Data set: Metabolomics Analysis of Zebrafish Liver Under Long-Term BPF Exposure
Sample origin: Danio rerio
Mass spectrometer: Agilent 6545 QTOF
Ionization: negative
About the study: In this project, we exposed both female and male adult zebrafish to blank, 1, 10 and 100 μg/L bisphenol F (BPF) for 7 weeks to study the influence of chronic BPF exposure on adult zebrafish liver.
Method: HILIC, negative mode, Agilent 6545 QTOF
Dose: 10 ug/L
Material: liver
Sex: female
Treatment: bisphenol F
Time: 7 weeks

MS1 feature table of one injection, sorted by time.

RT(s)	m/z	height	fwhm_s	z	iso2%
316	250.1	3.8e2	5	-	-
317	175.0	4.1e2	21	-	-
317	105.9	3.5e2	31	-	-
317	85.0	3.1e2	8	-	-
319	212.1	4.2e2	5	-	-
320	357.1	3.8e2	5	-	-
320	140.1	3.6e2	18	-	-
321	391.2	3.7e2	5	-	-
321	560.9	3.6e2	51	-	-
323	317.0	3.1e2	5	-	-
324	187.1	3.4e2	5	-	-
324	101.1	2.9e2	11	-	-
329	168.0	3.6e2	5	-	-
332	371.1	3.9e2	4	-	-
335	402.0	4.3e2	11	-	-
335	449.1	3.6e2	5	-	-
336	188.0	4.0e2	8	-	-
336	153.0	3.4e2	4	-	-
337	145.1	3.8e2	7	-	-
337	443.1	3.5e2	7	-	-
338	85.0	3.9e2	20	-	-
338	210.0	3.7e2	8	-	-
338	486.1	3.1e2	4	-	-
341	157.1	3.7e2	13	-	-
342	206.0	2.7e2	14	-	-
344	376.1	4.1e2	6	-	-
344	463.1	4.0e2	15	-	-
345	173.1	4.0e2	5	-	-
345	173.0	3.1e2	11	-	-
347	215.1	3.8e2	19	-	-
347	293.2	3.3e2	8	-	-
348	190.0	3.8e2	9	-	-
348	164.0	3.5e2	4	-	-
349	229.0	3.6e2	13	-	-
349	105.9	3.2e2	14	-	-
350	353.1	3.8e2	13	-	-
350	169.1	3.6e2	12	-	-
351	111.0	4.1e2	15	-	-
351	117.0	3.4e2	11	-	-
351	473.2	2.9e2	10	-	-
